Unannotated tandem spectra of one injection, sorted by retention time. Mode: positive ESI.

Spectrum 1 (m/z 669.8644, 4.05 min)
473.2742 [100]
474.2778 [27]
376.2236 [24]
245.1279 [14]
217.1333 [10]
120.0796 [9]
226.1187 [9]
195.1130 [7]
360.1915 [6]
355.1613 [6]
86.0954 [6]
279.1719 [5]
244.0919 [5]
475.2776 [5]
246.1299 [5]
392.1966 [5]
70.0653 [4]
199.1420 [4]
143.1171 [4]
342.1868 [4]
358.1668 [4]
296.1591 [4]

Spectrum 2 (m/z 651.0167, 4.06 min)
230.1127 [100]
201.1227 [36]
337.2225 [30]
120.0802 [24]
300.1906 [24]
219.1484 [21]
365.2174 [21]
173.1279 [19]
217.1326 [16]
594.3230 [13]
213.0861 [12]
245.1275 [12]
231.1157 [11]
247.1435 [11]
609.3372 [10]
155.0805 [10]
227.1020 [9]
183.1485 [9]
252.1338 [9]
399.2013 [7]
338.2261 [6]
136.0746 [6]

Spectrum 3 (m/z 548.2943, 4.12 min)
120.0802 [100]
267.1475 [34]
217.1319 [27]
295.1427 [26]
227.1009 [25]
129.1019 [23]
186.1232 [13]
199.1071 [12]
326.1700 [11]
169.0966 [10]
121.0833 [10]
245.1270 [10]
219.1487 [10]
394.2118 [9]
461.2710 [8]
467.2536 [8]
268.1509 [8]
141.1012 [7]
247.1435 [7]
258.1445 [7]
296.1465 [6]
276.1562 [6]

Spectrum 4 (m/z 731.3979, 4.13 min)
187.1432 [100]
215.1386 [31]
245.1131 [20]
116.0704 [16]
188.1461 [12]
183.1488 [11]
211.1435 [10]
110.0709 [10]
251.1484 [8]
431.2116 [8]
607.3214 [7]
583.3204 [7]
326.2071 [6]
217.0809 [6]
316.1856 [6]
365.1933 [5]
708.3272 [5]
197.1284 [5]
86.0963 [5]
142.1218 [4]
246.1148 [4]
229.1524 [4]

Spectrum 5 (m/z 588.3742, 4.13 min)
343.1643 [100]
344.1712 [53]
468.2480 [12]
469.2552 [6]
466.2321 [6]
467.2393 [5]

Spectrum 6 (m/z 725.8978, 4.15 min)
245.1124 [100]
583.3221 [28]
296.1963 [17]
624.3691 [16]
246.1158 [13]
455.2646 [13]
584.3260 [12]
342.1806 [11]
525.3020 [11]
395.2639 [10]
606.3580 [10]
197.1276 [10]
230.1121 [9]
355.1602 [8]
169.1328 [8]
409.2062 [7]
625.3717 [7]
507.2901 [6]
472.2909 [6]
427.2693 [5]
555.3282 [5]
361.2148 [5]

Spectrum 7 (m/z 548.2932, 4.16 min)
120.0796 [100]
267.1487 [37]
217.1323 [33]
129.1005 [21]
227.1021 [20]
295.1442 [19]
121.0814 [17]
199.1068 [16]
219.1469 [16]
245.1285 [15]
186.1245 [14]
298.1752 [13]
397.2420 [13]
394.2116 [11]
496.3114 [11]
147.0766 [10]
326.1702 [10]
169.0960 [9]
258.1458 [9]
461.2701 [9]
296.1524 [8]
423.0845 [8]

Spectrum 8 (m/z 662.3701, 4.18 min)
245.1126 [100]
397.2435 [33]
496.3119 [26]
298.1772 [21]
583.3214 [20]
229.1534 [15]
342.1801 [15]
455.2631 [14]
246.1160 [11]
197.1279 [9]
120.0793 [9]
199.1075 [9]
398.2469 [9]
355.1594 [8]
427.2713 [8]
584.3236 [8]
593.3649 [7]
296.1969 [7]
497.3097 [6]
297.1878 [6]
209.0899 [6]
70.0661 [5]

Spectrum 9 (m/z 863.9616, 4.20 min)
244.1282 [100]
245.1309 [14]
300.1910 [13]
147.0757 [12]
201.1226 [10]
365.2175 [8]
337.2225 [6]
655.3395 [5]
609.3376 [5]
299.1349 [4]
227.1021 [4]
776.4285 [4]
281.1241 [3]
463.2546 [3]

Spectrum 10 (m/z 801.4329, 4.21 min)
427.2538 [100]
201.1226 [36]
300.1906 [29]
428.2568 [26]
330.2005 [18]
173.1275 [18]
340.1611 [16]
308.1943 [13]
211.1426 [11]
183.1485 [11]
159.0901 [8]
226.1174 [8]
136.0748 [8]
315.1453 [7]
86.0970 [7]
217.1330 [6]
301.1953 [6]
453.2451 [6]
245.1267 [6]
409.2421 [6]
412.2407 [5]
463.2543 [5]

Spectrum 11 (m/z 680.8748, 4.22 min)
229.1539 [100]
217.0810 [18]
230.1569 [13]
110.0707 [9]
189.0860 [9]
70.0660 [6]
251.1490 [6]
316.1491 [5]
672.3171 [5]
171.0757 [5]
559.2341 [5]
183.1483 [5]
365.1926 [4]
607.3181 [4]
494.2340 [4]
223.1549 [4]
445.1926 [3]
343.1599 [3]

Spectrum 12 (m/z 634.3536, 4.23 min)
136.0751 [100]
249.1596 [41]
334.1760 [17]
277.1526 [12]
175.1181 [11]
137.0784 [10]
86.0970 [10]
250.1622 [9]
529.3432 [8]
371.1933 [7]
193.0965 [6]
335.1809 [5]
288.2031 [4]
258.1074 [4]
243.1332 [3]
221.0929 [3]
278.1575 [3]

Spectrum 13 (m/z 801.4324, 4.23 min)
427.2548 [100]
201.1223 [39]
300.1899 [33]
428.2592 [25]
330.2021 [18]
173.1271 [16]
340.1599 [14]
211.1424 [14]
308.1986 [12]
183.1479 [10]
226.1171 [9]
453.2451 [8]
136.0746 [7]
217.1338 [7]
409.2439 [6]
463.2535 [6]
301.1931 [5]
195.1096 [5]
245.1273 [5]
233.1453 [4]
429.2583 [4]
86.0962 [4]

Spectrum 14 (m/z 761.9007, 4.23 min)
229.1537 [100]
407.1917 [19]
230.1581 [17]
719.8798 [12]
735.3831 [12]
734.8827 [10]
425.2010 [10]
183.1506 [10]
110.0702 [9]
747.8708 [9]
673.3367 [9]
720.3855 [8]
296.1599 [8]
397.1624 [8]
735.8858 [7]
459.2035 [7]
555.3151 [7]
485.2373 [7]
325.1042 [7]
380.1717 [7]
500.7410 [7]
682.8448 [6]

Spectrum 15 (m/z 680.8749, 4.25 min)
229.1538 [100]
217.0810 [19]
230.1576 [15]
110.0702 [9]
189.0859 [9]
251.1496 [8]
70.0658 [7]
183.1488 [7]
171.0753 [5]
559.2344 [5]
672.3152 [5]
316.1490 [5]
365.1933 [5]
494.2358 [4]
607.3176 [4]
445.1916 [4]
343.1600 [3]
223.1532 [3]
461.2829 [3]
244.0921 [3]
593.2985 [3]

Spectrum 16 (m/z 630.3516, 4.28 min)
229.1544 [100]
187.1071 [33]
230.1572 [14]
215.1013 [12]
110.0711 [11]
458.1886 [10]
571.2712 [9]
251.1473 [7]
344.1428 [6]
70.0663 [6]
365.1930 [5]
244.0917 [5]
494.2363 [5]
223.1553 [4]
183.1476 [4]
607.3165 [4]
473.2739 [3]
461.2830 [3]
364.2350 [3]
459.1898 [3]

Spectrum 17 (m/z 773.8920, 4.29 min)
473.2745 [100]
474.2776 [42]
295.1433 [41]
267.1482 [29]
394.2109 [20]
120.0803 [20]
245.1272 [14]
227.1011 [13]
376.2218 [13]
326.1706 [12]
217.1323 [12]
199.1438 [10]
345.1580 [10]
296.1469 [8]
676.3640 [8]
351.2014 [8]
746.8757 [8]
465.2500 [8]
475.2797 [8]
373.1534 [7]
204.1339 [7]
375.1683 [6]

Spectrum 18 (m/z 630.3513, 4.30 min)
229.1541 [100]
187.1070 [45]
110.0714 [15]
473.2721 [15]
230.1581 [15]
70.0665 [14]
458.1868 [14]
215.1025 [12]
571.2736 [9]
183.1470 [8]
251.1488 [8]
223.1545 [8]
344.1474 [7]
188.1113 [7]
244.0912 [7]
376.2160 [7]
494.2356 [6]
120.0803 [6]
365.1957 [5]
461.2774 [5]
338.1326 [5]
607.3195 [5]

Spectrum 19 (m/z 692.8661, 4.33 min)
267.1483 [100]
295.1432 [97]
120.0803 [82]
676.3641 [41]
394.2118 [30]
227.1018 [29]
326.1707 [29]
296.1465 [21]
268.1521 [21]
351.2017 [19]
677.3668 [17]
217.1329 [17]
245.1277 [16]
460.7464 [11]
450.2707 [10]
204.1336 [10]
471.2227 [9]
473.2372 [9]
121.0837 [9]
395.2145 [8]
247.1430 [8]
219.1476 [8]

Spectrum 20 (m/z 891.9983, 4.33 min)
292.1277 [100]
891.9981 [74]
421.1705 [63]
136.0752 [57]
181.0967 [37]
342.2374 [36]
681.4159 [30]
197.1277 [22]
169.1327 [21]
275.1018 [19]
681.9191 [18]
211.1437 [17]
258.1079 [16]
293.1321 [16]
183.1488 [16]
730.3732 [15]
295.1429 [15]
422.1733 [14]
617.2897 [13]
310.2119 [11]
682.4182 [11]
267.1485 [10]

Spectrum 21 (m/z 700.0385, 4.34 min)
120.0801 [100]
267.1483 [79]
295.1431 [62]
217.1320 [31]
227.1012 [28]
268.1529 [15]
694.8721 [15]
394.2108 [15]
326.1705 [14]
245.1276 [14]
695.3755 [14]
199.1069 [11]
169.0967 [11]
296.1469 [11]
121.0848 [10]
129.1018 [8]
219.1477 [7]
247.1427 [7]
695.8752 [7]
141.1032 [6]
333.1924 [5]
445.2448 [5]

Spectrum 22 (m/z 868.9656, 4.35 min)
229.1538 [100]
841.9517 [19]
842.4512 [17]
827.4477 [17]
258.1436 [17]
230.1559 [16]
295.1624 [16]
826.9457 [15]
439.2899 [11]
860.4658 [11]
265.1519 [10]
859.9565 [10]
279.1343 [9]
110.0703 [9]
323.1604 [8]
293.1488 [8]
331.1840 [8]
313.1748 [8]
842.9567 [8]
827.9488 [7]
261.1226 [6]
187.1443 [6]

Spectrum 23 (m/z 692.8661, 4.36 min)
267.1482 [100]
120.0804 [95]
295.1430 [92]
676.3647 [34]
227.1017 [33]
326.1702 [28]
394.2114 [24]
268.1512 [23]
217.1327 [19]
296.1463 [18]
351.2017 [17]
245.1272 [17]
677.3658 [14]
204.1338 [10]
471.2225 [9]
450.2704 [9]
247.1434 [8]
121.0838 [8]
199.1070 [8]
473.2381 [8]
460.7461 [7]
219.1490 [7]

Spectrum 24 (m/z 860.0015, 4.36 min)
860.0008 [100]
258.1077 [70]
230.1124 [61]
169.1324 [58]
730.9496 [50]
731.4507 [44]
850.4947 [43]
615.8689 [41]
197.1276 [40]
850.9949 [39]
441.3059 [33]
437.2021 [32]
231.1693 [30]
240.0971 [30]
616.3708 [25]
310.2117 [25]
211.1435 [24]
851.4964 [24]
338.1344 [24]
567.3112 [24]
559.3267 [22]
212.1018 [22]

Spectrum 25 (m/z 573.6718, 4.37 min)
355.2623 [100]
373.2722 [28]
356.2661 [27]
337.2516 [12]
159.1158 [10]
169.1325 [9]
374.2751 [9]
161.1308 [6]
230.1123 [6]
258.1068 [5]
173.1306 [5]
195.1361 [4]
231.1694 [4]
197.1275 [4]
343.2608 [4]
147.1161 [4]
357.2677 [4]
86.0968 [4]
319.2429 [4]
212.1020 [4]
199.1471 [4]
338.2529 [4]

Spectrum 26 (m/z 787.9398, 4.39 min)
229.1540 [100]
187.1434 [65]
215.1382 [27]
230.1569 [14]
431.2127 [8]
188.1465 [8]
787.9397 [7]
607.3181 [5]
316.1860 [5]
110.0707 [5]
439.2897 [5]
251.1496 [4]
494.2341 [4]
217.0816 [4]
216.1410 [4]
183.1488 [3]
530.2795 [3]
779.4354 [3]
365.1915 [3]

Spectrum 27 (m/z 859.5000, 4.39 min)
475.2201 [100]
227.1016 [78]
583.3213 [72]
326.1698 [69]
258.1075 [47]
230.1133 [46]
859.4993 [43]
197.1278 [38]
169.1324 [38]
730.9476 [32]
231.1689 [28]
584.3243 [27]
437.2045 [25]
850.4953 [25]
850.9941 [24]
455.2649 [24]
615.8697 [24]
441.3053 [23]
211.1441 [22]
731.4509 [22]
409.2080 [22]
476.2241 [21]

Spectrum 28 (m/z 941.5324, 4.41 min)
941.5327 [100]
292.1282 [68]
421.1705 [58]
136.0750 [37]
441.3061 [24]
181.0964 [24]
730.3741 [19]
730.9498 [19]
825.9500 [17]
731.4512 [16]
826.4515 [15]
882.4920 [14]
231.1692 [14]
882.9929 [13]
422.1737 [13]
617.2909 [13]
197.1277 [12]
211.1431 [12]
615.8679 [12]
169.1328 [11]
275.1018 [11]
293.1313 [11]

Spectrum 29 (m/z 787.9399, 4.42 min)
229.1537 [100]
187.1434 [65]
215.1381 [27]
230.1569 [14]
431.2121 [8]
787.9374 [7]
188.1461 [7]
316.1859 [5]
607.3177 [5]
251.1489 [4]
110.0710 [4]
439.2902 [4]
494.2332 [4]
183.1491 [3]
413.2022 [3]
216.1404 [3]
217.0806 [3]

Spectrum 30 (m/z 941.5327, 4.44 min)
292.1283 [100]
941.5317 [83]
421.1703 [73]
136.0750 [59]
181.0964 [37]
441.3058 [33]
730.9490 [22]
730.3743 [21]
231.1699 [21]
825.9485 [19]
197.1273 [19]
211.1438 [19]
275.1020 [18]
731.4507 [17]
169.1325 [17]
615.8683 [16]
617.2897 [15]
258.1072 [15]
293.1310 [15]
422.1729 [15]
826.4540 [14]
183.1483 [12]

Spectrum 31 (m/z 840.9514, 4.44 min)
583.3224 [100]
475.2206 [91]
227.1017 [90]
624.3689 [79]
326.1692 [56]
296.1958 [54]
525.3020 [39]
584.3254 [37]
245.1134 [36]
395.2651 [32]
606.3589 [32]
455.2635 [31]
199.1071 [29]
409.2066 [27]
342.1810 [27]
476.2235 [26]
197.1281 [24]
625.3705 [24]
230.1138 [23]
249.1253 [21]
508.2761 [20]
169.1323 [18]

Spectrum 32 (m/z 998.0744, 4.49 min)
998.0746 [100]
534.2553 [53]
405.2119 [51]
258.1077 [36]
441.3063 [27]
249.1590 [24]
277.1539 [20]
882.4917 [16]
843.4575 [16]
882.9944 [16]
730.9506 [15]
136.0748 [14]
730.3762 [14]
101.0708 [14]
292.1281 [13]
535.2567 [13]
421.1713 [13]
231.1699 [13]
211.1435 [12]
939.5344 [12]
406.2147 [12]
939.0347 [11]

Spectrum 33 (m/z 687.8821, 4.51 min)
243.1700 [100]
217.0808 [22]
244.1714 [15]
110.0700 [14]
251.1516 [14]
146.1160 [13]
70.0668 [12]
223.1548 [9]
120.0807 [8]
136.0759 [7]
180.1054 [7]
373.2726 [6]
211.1414 [6]
315.1303 [6]
159.0942 [6]
303.1745 [6]
559.2387 [6]
316.1467 [6]
397.1077 [6]
187.1057 [5]
227.1013 [5]
171.0751 [5]

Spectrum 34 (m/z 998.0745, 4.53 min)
373.2728 [100]
998.0740 [64]
413.2643 [54]
405.2119 [47]
534.2540 [47]
355.2620 [35]
258.1075 [35]
408.3105 [34]
374.2758 [29]
441.3058 [26]
249.1590 [26]
277.1532 [21]
414.2677 [17]
101.0711 [14]
231.1695 [14]
292.1280 [14]
506.2661 [14]
730.9491 [14]
535.2570 [13]
843.4598 [13]
421.1696 [13]
356.2665 [12]

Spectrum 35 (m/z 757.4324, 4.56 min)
231.1685 [100]
307.2010 [79]
335.1958 [70]
755.3594 [65]
86.0967 [60]
277.1898 [56]
317.1859 [53]
305.1855 [53]
725.3481 [47]
230.1375 [41]
211.1429 [33]
498.2595 [31]
183.1491 [30]
626.3183 [28]
711.3858 [27]
468.2469 [26]
325.2108 [25]
292.1304 [24]
421.1722 [24]
194.1168 [24]
737.3477 [23]
441.3041 [21]

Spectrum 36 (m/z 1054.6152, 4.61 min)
1054.6157 [100]
647.3373 [48]
292.1281 [23]
421.1707 [23]
227.1743 [23]
441.3058 [21]
518.2959 [17]
648.3405 [17]
136.0753 [15]
939.5339 [12]
534.2535 [12]
956.5413 [12]
199.1796 [12]
390.2374 [11]
939.0330 [11]
258.1075 [10]
996.0768 [10]
843.4573 [10]
619.3428 [9]
995.5745 [9]
730.9499 [8]
407.2645 [7]

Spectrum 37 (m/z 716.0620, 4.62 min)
136.0746 [100]
199.1791 [93]
86.0969 [62]
227.1752 [49]
716.0634 [38]
181.0960 [22]
292.1280 [21]
249.1590 [13]
677.3701 [12]
639.0059 [12]
677.0403 [12]
200.1822 [11]
559.9636 [10]
70.0670 [10]
640.6740 [10]
676.7094 [10]
473.2751 [9]
228.1750 [9]
231.1713 [9]
601.6475 [9]
421.1688 [9]
169.1348 [9]

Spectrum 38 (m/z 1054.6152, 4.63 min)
1054.6157 [100]
647.3375 [51]
292.1281 [28]
421.1704 [26]
227.1746 [25]
441.3058 [23]
518.2960 [19]
648.3407 [18]
136.0750 [18]
199.1798 [14]
534.2541 [14]
390.2379 [13]
939.5340 [13]
258.1075 [13]
956.5410 [12]
939.0330 [12]
996.0768 [10]
619.3426 [10]
995.5746 [10]
843.4573 [9]
407.2640 [9]
730.9498 [8]

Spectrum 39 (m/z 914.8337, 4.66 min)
475.2200 [100]
583.3211 [100]
653.3596 [81]
227.1018 [79]
453.2440 [55]
326.1702 [51]
340.1606 [48]
584.3250 [38]
638.3484 [36]
455.2638 [36]
249.1258 [30]
342.1804 [29]
654.3605 [28]
476.2221 [27]
226.1177 [26]
199.1069 [25]
635.3488 [24]
809.4150 [20]
636.3391 [20]
537.3008 [19]
472.2889 [19]
296.1963 [19]

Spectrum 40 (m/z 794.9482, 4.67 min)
243.1704 [100]
187.1439 [79]
136.0742 [21]
201.1219 [19]
215.1397 [19]
244.1723 [19]
120.0808 [16]
341.1819 [14]
199.1072 [14]
251.1481 [13]
371.2556 [13]
583.3230 [12]
397.2449 [12]
188.1466 [11]
496.3094 [11]
298.1739 [11]
296.1955 [11]
431.2109 [11]
173.1282 [10]
245.1302 [10]
183.1483 [10]
530.2819 [9]

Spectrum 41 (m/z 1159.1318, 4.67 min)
475.2207 [100]
1057.5342 [53]
583.3219 [39]
227.1020 [36]
326.1695 [31]
1058.5369 [31]
476.2242 [20]
1032.6050 [15]
865.4743 [13]
584.3267 [13]
638.3469 [13]
1059.5411 [11]
603.2773 [10]
455.2653 [9]
342.1800 [8]
908.4798 [8]
1033.6106 [8]
809.4147 [7]
249.1261 [7]
477.2185 [7]
199.1059 [7]
472.2917 [6]

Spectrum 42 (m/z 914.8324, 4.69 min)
475.2206 [100]
583.3212 [95]
227.1017 [88]
653.3595 [70]
453.2447 [56]
340.1595 [45]
638.3502 [43]
326.1704 [39]
455.2635 [35]
249.1264 [33]
584.3242 [30]
654.3613 [30]
342.1796 [29]
476.2215 [26]
226.1162 [24]
635.3500 [23]
809.4174 [22]
537.2984 [21]
199.1074 [19]
296.1943 [19]
636.3361 [19]
454.2465 [18]

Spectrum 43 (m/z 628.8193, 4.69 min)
120.0803 [100]
227.1019 [42]
267.1491 [39]
295.1419 [37]
223.1072 [33]
326.1704 [24]
217.1321 [20]
245.1290 [19]
394.2070 [18]
471.2246 [18]
199.1068 [13]
121.0824 [11]
238.0743 [11]
126.0198 [9]
228.1047 [8]
268.1527 [8]
296.1452 [8]
465.2473 [7]
473.2392 [7]
374.1680 [7]
548.2656 [6]
316.1650 [6]

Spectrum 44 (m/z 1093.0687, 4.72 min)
640.3630 [100]
392.1912 [40]
323.1698 [37]
641.3676 [32]
187.1432 [29]
491.2595 [28]
410.2016 [27]
543.3119 [18]
120.0801 [16]
215.1377 [13]
395.2267 [12]
509.2706 [12]
212.1399 [11]
393.1940 [10]
526.2683 [10]
787.4258 [10]
492.2608 [10]
187.1073 [9]
159.1129 [9]
295.1394 [8]
642.3681 [8]
295.1753 [8]

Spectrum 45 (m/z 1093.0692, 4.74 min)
640.3636 [100]
392.1913 [41]
323.1702 [40]
641.3669 [35]
410.2019 [30]
491.2598 [28]
187.1432 [27]
120.0802 [15]
215.1381 [15]
543.3118 [14]
395.2261 [14]
212.1394 [11]
787.4302 [10]
509.2698 [10]
526.2665 [10]
231.1713 [9]
492.2625 [9]
226.1181 [9]
295.1757 [9]
642.3701 [9]
295.1377 [8]
673.3344 [8]

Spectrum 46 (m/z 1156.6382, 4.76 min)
340.1601 [100]
300.1919 [100]
828.4615 [79]
896.8417 [76]
1032.6018 [73]
828.9588 [70]
453.2441 [61]
897.1770 [60]
638.3474 [60]
968.5217 [53]
583.3216 [53]
226.1174 [53]
896.5043 [51]
968.0146 [49]
640.3633 [49]
829.4623 [47]
201.1227 [47]
1033.6099 [44]
463.2527 [39]
969.0257 [37]
537.3024 [36]
365.2195 [35]

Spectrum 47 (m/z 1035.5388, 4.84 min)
640.3641 [100]
392.1927 [64]
323.1714 [47]
410.2015 [40]
491.2610 [35]
641.3691 [34]
632.4102 [33]
120.0806 [33]
187.1430 [27]
295.1404 [23]
632.9108 [19]
231.1690 [17]
543.3098 [16]
187.1084 [16]
355.2628 [15]
296.1604 [15]
395.2266 [15]
212.1389 [14]
673.3296 [14]
526.2713 [13]
393.1934 [13]
278.1488 [12]

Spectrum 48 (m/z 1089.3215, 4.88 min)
640.3649 [100]
392.1913 [44]
641.3672 [35]
410.2027 [33]
323.1707 [32]
491.2597 [28]
187.1438 [25]
395.2270 [15]
543.3126 [14]
526.2683 [14]
120.0804 [13]
215.1379 [11]
673.3338 [11]
509.2706 [11]
393.1942 [10]
295.1407 [9]
492.2633 [9]
382.2060 [9]
787.4285 [8]
187.1080 [8]
212.1383 [8]
231.1692 [8]

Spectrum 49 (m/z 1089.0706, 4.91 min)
640.3640 [100]
392.1922 [49]
641.3674 [36]
323.1707 [35]
491.2594 [31]
410.2020 [31]
187.1435 [23]
526.2689 [16]
543.3121 [15]
120.0799 [14]
395.2276 [12]
509.2706 [11]
673.3362 [11]
295.1393 [11]
187.1073 [10]
296.1582 [10]
215.1385 [9]
393.1943 [9]
231.1694 [9]
787.4289 [9]
212.1382 [9]
1014.1948 [9]

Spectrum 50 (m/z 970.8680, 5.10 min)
231.1698 [100]
339.2018 [78]
441.3066 [61]
656.3040 [53]
211.1436 [52]
344.1264 [50]
183.1483 [45]
916.4565 [44]
219.0793 [44]
730.9493 [43]
410.2394 [42]
136.0750 [40]
169.1328 [40]
803.3729 [39]
197.1281 [38]
292.1284 [37]
670.3903 [37]
783.4747 [36]
557.3068 [34]
731.4525 [33]
247.0738 [30]
421.1712 [29]

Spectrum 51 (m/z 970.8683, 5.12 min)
231.1696 [100]
339.2018 [97]
441.3058 [59]
183.1484 [57]
211.1433 [55]
656.3049 [54]
219.0786 [52]
344.1263 [52]
136.0747 [51]
410.2394 [48]
169.1329 [46]
670.3892 [46]
916.4559 [44]
803.3724 [41]
557.3060 [39]
292.1286 [37]
730.9488 [37]
197.1272 [36]
783.4728 [34]
247.0732 [33]
86.0965 [33]
731.4524 [32]

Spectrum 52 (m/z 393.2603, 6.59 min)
393.2608 [100]
391.2448 [10]

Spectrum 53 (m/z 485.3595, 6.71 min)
485.3586 [100]
483.3095 [3]

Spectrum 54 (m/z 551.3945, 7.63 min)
374.2576 [100]
337.2049 [66]
374.7593 [62]
197.1196 [33]
206.1235 [24]
149.0117 [18]
338.2081 [16]
319.1944 [16]
243.1432 [14]
375.2602 [13]
131.0011 [12]
263.2351 [10]
355.2152 [10]
167.0221 [8]
393.2300 [7]
337.2724 [6]
95.0857 [5]
320.1962 [4]
123.1169 [3]
109.1005 [3]
376.2553 [3]

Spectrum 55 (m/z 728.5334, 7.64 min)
377.2661 [100]
374.2576 [82]
374.7591 [44]
378.2691 [16]
375.2608 [12]
337.2049 [8]
206.1241 [6]
197.1197 [6]
243.1427 [5]

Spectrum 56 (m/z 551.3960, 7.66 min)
374.2580 [100]
337.2049 [92]
374.7586 [53]
197.1196 [36]
206.1239 [33]
149.0115 [26]
131.0013 [21]
338.2079 [19]
319.1950 [18]
243.1431 [15]
375.2612 [14]
355.2146 [12]
167.0227 [11]
263.2358 [11]
393.2316 [6]
337.2738 [5]
95.0851 [5]
223.0483 [4]
109.1019 [4]
133.1015 [4]
320.1967 [4]
123.1162 [4]

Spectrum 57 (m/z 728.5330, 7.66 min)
377.2660 [100]
374.2578 [60]
374.7592 [32]
378.2696 [16]
375.2602 [9]
337.2048 [7]
197.1196 [5]
206.1240 [5]
243.1426 [4]

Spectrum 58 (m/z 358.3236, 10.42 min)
219.1747 [100]
343.2994 [20]
203.1417 [17]
220.1762 [16]
273.2201 [14]
161.0961 [7]
217.1583 [5]
204.1480 [5]
344.3056 [5]
205.1591 [4]
274.2258 [3]
163.1119 [3]

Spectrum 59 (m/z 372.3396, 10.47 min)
233.1901 [100]
217.1591 [32]
234.1938 [16]
218.1608 [4]
175.1104 [4]
232.1803 [3]
235.2004 [3]

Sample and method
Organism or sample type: Mus musculus
Mass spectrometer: impact
Method: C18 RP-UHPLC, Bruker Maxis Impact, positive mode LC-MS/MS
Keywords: GNPS, Metabolomics, mus musculus
